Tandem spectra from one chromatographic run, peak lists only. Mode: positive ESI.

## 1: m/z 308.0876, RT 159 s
MID (5-20%): 95.0596 / 96.0673 / 108.0462 / 125.0715 / 125.0905 / 149.0573 / 185.0076 / 205.0478 / 242.1120 / 308.0892. HIGH (20-50%): 93.0335 / 122.0708 / 136.0378 / 186.0322 / 213.1112. TOP (50-100%): 120.0447 / 123.0787 / 124.0854 / 148.0507 / 184.0065 / 204.0441 / 241.1073.

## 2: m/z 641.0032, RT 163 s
LOW (0-5%): 279.0931 / 367.1433 / 371.0692 / 603.0301 / 613.1313. MID (5-20%): 301.0710 / 337.1070 / 366.1383 / 602.0207. TOP (50-100%): 365.1364.

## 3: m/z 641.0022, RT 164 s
MID (5-20%): 301.0721 / 337.1054 / 366.1396 / 371.0724. HIGH (20-50%): 602.0180. TOP (50-100%): 365.1358.

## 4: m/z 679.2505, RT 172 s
LOW (0-5%): 367.1464. MID (5-20%): 338.1063. HIGH (20-50%): 366.1381. TOP (50-100%): 337.1041 / 365.1354.

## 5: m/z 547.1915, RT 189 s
LOW (0-5%): 149.0615 / 339.1106. MID (5-20%): 233.0772. HIGH (20-50%): 338.1079. TOP (50-100%): 337.1036.

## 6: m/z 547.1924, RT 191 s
LOW (0-5%): 149.0569 / 339.1097. MID (5-20%): 233.0800 / 338.1061. TOP (50-100%): 337.1049.

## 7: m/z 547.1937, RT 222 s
LOW (0-5%): 234.0799 / 339.1087. MID (5-20%): 233.0771 / 338.1077. TOP (50-100%): 337.1046.

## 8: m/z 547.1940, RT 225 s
LOW (0-5%): 234.0845 / 339.1098. MID (5-20%): 233.0782 / 338.1077. TOP (50-100%): 337.1039.

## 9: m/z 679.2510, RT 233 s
LOW (0-5%): 366.0923 / 367.1430. MID (5-20%): 338.1082. HIGH (20-50%): 366.1382. TOP (50-100%): 337.1034 / 365.1353.

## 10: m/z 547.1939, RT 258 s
LOW (0-5%): 234.0799 / 339.1091 / 407.0512. MID (5-20%): 233.0779. HIGH (20-50%): 338.1096. TOP (50-100%): 337.1038.

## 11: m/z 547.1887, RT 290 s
LOW (0-5%): 215.0113 / 339.1131 / 399.0752 / 407.0646. MID (5-20%): 233.0779. HIGH (20-50%): 338.1076. TOP (50-100%): 337.1049.

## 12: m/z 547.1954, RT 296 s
LOW (0-5%): 339.1176. MID (5-20%): 233.0780 / 338.1086. TOP (50-100%): 337.1045.

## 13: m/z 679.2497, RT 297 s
LOW (0-5%): 338.0839 / 367.1478 / 407.0525. MID (5-20%): 338.1121. HIGH (20-50%): 366.1384. TOP (50-100%): 337.1039 / 365.1355.

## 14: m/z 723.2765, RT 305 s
LOW (0-5%): 338.1063 / 365.1355 / 409.0917 / 622.0311. MID (5-20%): 337.1035 / 411.1615. HIGH (20-50%): 410.1636. TOP (50-100%): 409.1613.

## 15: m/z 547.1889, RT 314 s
LOW (0-5%): 339.1043. MID (5-20%): 233.0754 / 338.1093 / 407.0512. TOP (50-100%): 337.1047.

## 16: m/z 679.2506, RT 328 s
LOW (0-5%): 365.0776 / 367.1418 / 622.0356. MID (5-20%): 338.1052. HIGH (20-50%): 337.1040 / 366.1389. TOP (50-100%): 365.1356.

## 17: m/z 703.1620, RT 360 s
LOW (0-5%): 149.0585 / 197.0094 / 215.0218 / 267.0523 / 371.0814 / 390.0509 / 411.0486 / 425.0664. MID (5-20%): 285.0645 / 389.0462 / 391.0447 / 410.0571. HIGH (20-50%): 408.0604 / 409.0545. TOP (50-100%): 407.0566.

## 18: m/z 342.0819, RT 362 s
LOW (0-5%): 150.0640. MID (5-20%): 106.0348 / 150.9831 / 164.0779 / 168.9937 / 195.0097 / 212.9826 / 238.9975 / 265.0050 / 283.0268. HIGH (20-50%): 149.0584. TOP (50-100%): 105.0337 / 163.0745.

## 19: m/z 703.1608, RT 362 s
LOW (0-5%): 149.0582 / 197.0115 / 215.0206 / 249.0480 / 267.0490 / 285.0629 / 337.1055 / 338.1037 / 365.1318 / 390.0454 / 391.0440 / 391.1481 / 406.9717 / 410.0547 / 411.0525 / 425.0665. MID (5-20%): 371.0801 / 389.0428 / 393.1646. HIGH (20-50%): 408.0610 / 409.0552. TOP (50-100%): 407.0569.

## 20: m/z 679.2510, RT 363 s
LOW (0-5%): 243.1014 / 339.1106 / 365.0388 / 367.1412. MID (5-20%): 338.1059. HIGH (20-50%): 366.1389. TOP (50-100%): 337.1044 / 365.1357.

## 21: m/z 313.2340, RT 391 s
LOW (0-5%): 106.0376 / 149.0207 / 197.0126. MID (5-20%): 150.0625. HIGH (20-50%): 105.0337 / 313.2338. TOP (50-100%): 149.0583.

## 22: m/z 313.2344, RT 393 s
LOW (0-5%): 197.0131 / 215.0230. MID (5-20%): 150.0616. HIGH (20-50%): 105.0339. TOP (50-100%): 149.0590 / 313.2334.

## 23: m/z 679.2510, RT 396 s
LOW (0-5%): 365.0526. MID (5-20%): 338.1053. HIGH (20-50%): 366.1370. TOP (50-100%): 337.1041 / 365.1358.

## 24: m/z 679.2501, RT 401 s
LOW (0-5%): 337.2001 / 338.0529 / 363.1567 / 366.0519 / 367.1465. MID (5-20%): 338.1061 / 366.1378. TOP (50-100%): 337.1047 / 365.1356.

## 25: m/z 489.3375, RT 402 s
MID (5-20%): 149.0594 / 179.0002 / 197.0134 / 215.0250 / 285.0623 / 391.0882 / 401.1673 / 419.1880 / 437.1830. TOP (50-100%): 489.3396.

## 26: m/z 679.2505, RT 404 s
LOW (0-5%): 367.1412. MID (5-20%): 338.1069. HIGH (20-50%): 366.1390. TOP (50-100%): 337.1043 / 365.1356.

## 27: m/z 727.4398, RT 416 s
LOW (0-5%): 225.1321 / 724.9242. MID (5-20%): 133.0867 / 188.1032 / 247.2036 / 365.1361 / 407.2115. TOP (50-100%): 727.4378.

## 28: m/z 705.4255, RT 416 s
LOW (0-5%): 188.1045 / 247.2012 / 254.1444 / 337.1024 / 367.1419 / 407.2113 / 702.9241 / 703.4069. MID (5-20%): 133.0849 / 366.1346 / 407.0564 / 409.0564 / 702.4152. TOP (50-100%): 365.1360 / 705.4225.

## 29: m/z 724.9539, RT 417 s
TOP (50-100%): 133.0844 / 144.0758 / 177.1129 / 247.2028 / 291.2319 / 365.1402.

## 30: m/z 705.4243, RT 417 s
LOW (0-5%): 391.0893. MID (5-20%): 89.0601 / 337.1109 / 366.1387 / 407.0595 / 409.0549 / 702.9282. HIGH (20-50%): 365.1351. TOP (50-100%): 705.4238.

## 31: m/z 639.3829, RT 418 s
LOW (0-5%): 133.0852 / 166.0918. MID (5-20%): 247.2074 / 365.1338 / 636.3721 / 636.8705. TOP (50-100%): 639.3832.

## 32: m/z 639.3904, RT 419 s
HIGH (20-50%): 89.0598. TOP (50-100%): 133.0858 / 291.2286 / 337.1097 / 365.1309 / 636.3740 / 636.8730.

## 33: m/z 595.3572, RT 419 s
LOW (0-5%): 592.3470. MID (5-20%): 133.0838 / 177.1108 / 407.0594 / 592.8621 / 593.3328. TOP (50-100%): 595.3568.

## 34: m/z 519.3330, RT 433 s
LOW (0-5%): 516.3277. HIGH (20-50%): 519.3354. TOP (50-100%): 517.3727.

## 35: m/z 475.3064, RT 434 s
LOW (0-5%): 472.3007 / 473.2808. MID (5-20%): 472.8009 / 475.3062. TOP (50-100%): 473.3451.

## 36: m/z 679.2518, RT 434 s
LOW (0-5%): 339.1215. MID (5-20%): 338.1070 / 367.1444 / 677.4402. HIGH (20-50%): 337.1032 / 366.1391. TOP (50-100%): 365.1356.

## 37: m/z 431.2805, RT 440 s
MID (5-20%): 149.0606 / 197.0055 / 215.0235 / 407.0590 / 428.2710 / 428.7724 / 431.2863. TOP (50-100%): 429.3192.

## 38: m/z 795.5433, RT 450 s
MID (5-20%): 793.4926. TOP (50-100%): 795.5450.

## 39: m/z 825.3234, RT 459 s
LOW (0-5%): 338.1095. MID (5-20%): 337.1051 / 513.2161. HIGH (20-50%): 512.2119. TOP (50-100%): 511.2098.

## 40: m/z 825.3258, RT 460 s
LOW (0-5%): 338.1090 / 511.0676 / 511.2856 / 512.1450. MID (5-20%): 337.1053 / 513.2180. HIGH (20-50%): 512.2119. TOP (50-100%): 511.2086.

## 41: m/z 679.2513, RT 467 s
LOW (0-5%): 367.1449. MID (5-20%): 338.1055. HIGH (20-50%): 337.1036 / 366.1375 / 677.4826. TOP (50-100%): 365.1357.

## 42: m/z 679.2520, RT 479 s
LOW (0-5%): 367.1398 / 677.4090. MID (5-20%): 338.1081. HIGH (20-50%): 337.1035 / 366.1396 / 677.4818. TOP (50-100%): 365.1356.

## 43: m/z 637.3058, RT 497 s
LOW (0-5%): 133.0988 / 148.1179 / 189.1633 / 227.0432 / 295.1043 / 338.0242 / 395.0976 / 449.1490 / 470.1227 / 527.1953. MID (5-20%): 147.1169 / 239.0445 / 394.0910 / 469.1161 / 526.1815 / 583.2507. HIGH (20-50%): 337.0224 / 393.0860 / 525.1808 / 582.2463 / 637.3041. TOP (50-100%): 581.2427.

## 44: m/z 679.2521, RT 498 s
LOW (0-5%): 337.0226 / 469.1195 / 583.2506 / 677.3942. MID (5-20%): 338.1069 / 393.0863 / 525.1833 / 582.2494 / 638.3078. HIGH (20-50%): 366.1413 / 581.2414 / 637.3029. TOP (50-100%): 337.1025 / 365.1368.

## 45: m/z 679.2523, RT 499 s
LOW (0-5%): 337.0600. MID (5-20%): 338.1079 / 367.1422 / 393.0946 / 525.1838 / 582.2463 / 637.2994 / 638.3073. HIGH (20-50%): 337.1050 / 366.1364 / 581.2411. TOP (50-100%): 365.1339.

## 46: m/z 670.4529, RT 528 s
MID (5-20%): 337.1046 / 667.4043 / 668.4009. TOP (50-100%): 670.4549.

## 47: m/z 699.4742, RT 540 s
MID (5-20%): 117.0904 / 175.1265 / 337.1027. TOP (50-100%): 699.4773.

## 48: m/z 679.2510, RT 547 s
LOW (0-5%): 367.1407 / 647.6241 / 663.6389 / 664.6517 / 677.4142. MID (5-20%): 338.1069 / 364.3656 / 382.3870 / 646.6298. HIGH (20-50%): 337.1049 / 366.1376 / 381.3834 / 645.6299. TOP (50-100%): 365.1352.

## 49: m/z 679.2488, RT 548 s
LOW (0-5%): 367.1403 / 382.3877. MID (5-20%): 338.1053 / 364.3570 / 366.1382 / 646.6311 / 677.4051. HIGH (20-50%): 337.1026 / 381.3851 / 645.6293. TOP (50-100%): 365.1353.

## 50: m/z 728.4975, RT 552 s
LOW (0-5%): 679.4556. MID (5-20%): 726.0829 / 726.8387. HIGH (20-50%): 726.1676 / 726.4945. TOP (50-100%): 725.4910 / 725.8287 / 728.4963.

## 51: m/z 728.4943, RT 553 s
LOW (0-5%): 157.1246 / 186.1222. MID (5-20%): 337.1075 / 726.8292. HIGH (20-50%): 726.1638 / 726.4973. TOP (50-100%): 725.4941 / 725.8252 / 728.4954.

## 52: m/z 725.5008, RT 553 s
MID (5-20%): 117.0929 / 157.1140 / 232.1108 / 338.1075 / 723.6047. TOP (50-100%): 725.5016.

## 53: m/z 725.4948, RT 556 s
MID (5-20%): 115.0728 / 117.0900 / 337.1055 / 389.2330. TOP (50-100%): 725.4974.

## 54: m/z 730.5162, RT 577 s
MID (5-20%): 99.0810 / 108.0848 / 117.0896 / 137.1096 / 175.1322 / 233.1756 / 429.2798 / 563.3877 / 704.4744 / 727.8521 / 728.9812. HIGH (20-50%): 728.4715. TOP (50-100%): 727.4697 / 727.9706.

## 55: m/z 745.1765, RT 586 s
MID (5-20%): 337.1048 / 466.3073 / 467.3081 / 496.8287. TOP (50-100%): 745.1750.

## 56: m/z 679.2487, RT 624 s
MID (5-20%): 270.8687 / 288.8748 / 290.8738 / 338.1086 / 677.4041. HIGH (20-50%): 366.1379. TOP (50-100%): 337.1050 / 365.1354.

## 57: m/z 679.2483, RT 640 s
LOW (0-5%): 290.8721. MID (5-20%): 270.8731 / 288.8796 / 338.1085 / 677.4096. HIGH (20-50%): 366.1372. TOP (50-100%): 337.1055 / 365.1350.

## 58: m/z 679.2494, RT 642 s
LOW (0-5%): 290.8727. MID (5-20%): 270.8684 / 272.8632 / 288.8730 / 338.1082 / 677.4098. HIGH (20-50%): 337.1027 / 366.1408. TOP (50-100%): 365.1363.

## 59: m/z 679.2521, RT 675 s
MID (5-20%): 288.8806 / 338.1055 / 366.1401 / 677.3994. TOP (50-100%): 337.1040 / 365.1344.

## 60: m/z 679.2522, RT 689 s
MID (5-20%): 288.8797 / 290.8768 / 338.1086 / 380.2472 / 677.4090. HIGH (20-50%): 366.1386. TOP (50-100%): 337.1057 / 365.1366.

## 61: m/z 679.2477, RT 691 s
LOW (0-5%): 290.8776 / 311.8970. MID (5-20%): 338.1066 / 366.1397 / 367.1465 / 677.4113. HIGH (20-50%): 337.1038. TOP (50-100%): 365.1346.

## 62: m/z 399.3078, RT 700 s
MID (5-20%): 116.9697 / 117.9612 / 133.9743 / 135.9720 / 149.9857 / 247.9327. HIGH (20-50%): 115.9624. TOP (50-100%): 399.3086.

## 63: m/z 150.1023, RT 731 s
MID (5-20%): 93.0596 / 108.0801 / 111.0878 / 120.0783 / 123.0929 / 134.0810. HIGH (20-50%): 95.0622 / 96.0822 / 105.0388 / 106.0645 / 110.0602 / 121.0768 / 125.1072 / 133.0748. TOP (50-100%): 91.0535 / 107.0674 / 109.0756 / 110.0835 / 122.0954 / 136.0983 / 148.0865 / 150.0997.

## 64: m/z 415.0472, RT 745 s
LOW (0-5%): 194.9747 / 204.9626 / 213.0204 / 226.8920 / 230.9931 / 237.0002 / 240.0021 / 248.8987 / 257.0110 / 265.0138 / 284.0290 / 343.0270. MID (5-20%): 150.0605 / 150.9835 / 168.9935 / 195.0094 / 212.9841 / 220.9897. HIGH (20-50%): 105.0334 / 238.9988 / 283.0258. TOP (50-100%): 149.0596.

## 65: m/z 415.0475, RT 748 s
LOW (0-5%): 151.9858 / 177.0014 / 194.9762 / 196.0121 / 200.9838 / 226.8943 / 240.0052 / 257.0071 / 266.9962 / 284.0327. MID (5-20%): 150.0641 / 150.9822 / 168.9955 / 195.0092 / 212.9845 / 220.9893 / 230.9972 / 238.9991 / 265.0154. HIGH (20-50%): 105.0334 / 283.0247. TOP (50-100%): 149.0593.

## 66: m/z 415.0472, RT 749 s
LOW (0-5%): 106.0361 / 168.9924 / 176.9986 / 194.9735 / 200.9857 / 220.9885 / 226.8942 / 240.0002 / 257.0011 / 265.0081 / 281.0331 / 284.0301 / 415.0496. MID (5-20%): 150.0627 / 150.9827 / 195.0098 / 212.9844 / 230.9956 / 238.9985. HIGH (20-50%): 105.0336 / 283.0243. TOP (50-100%): 149.0593.

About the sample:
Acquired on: maXis
Run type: blank
Method: C18 RP-UPLC maXis Impact positive mode
Repository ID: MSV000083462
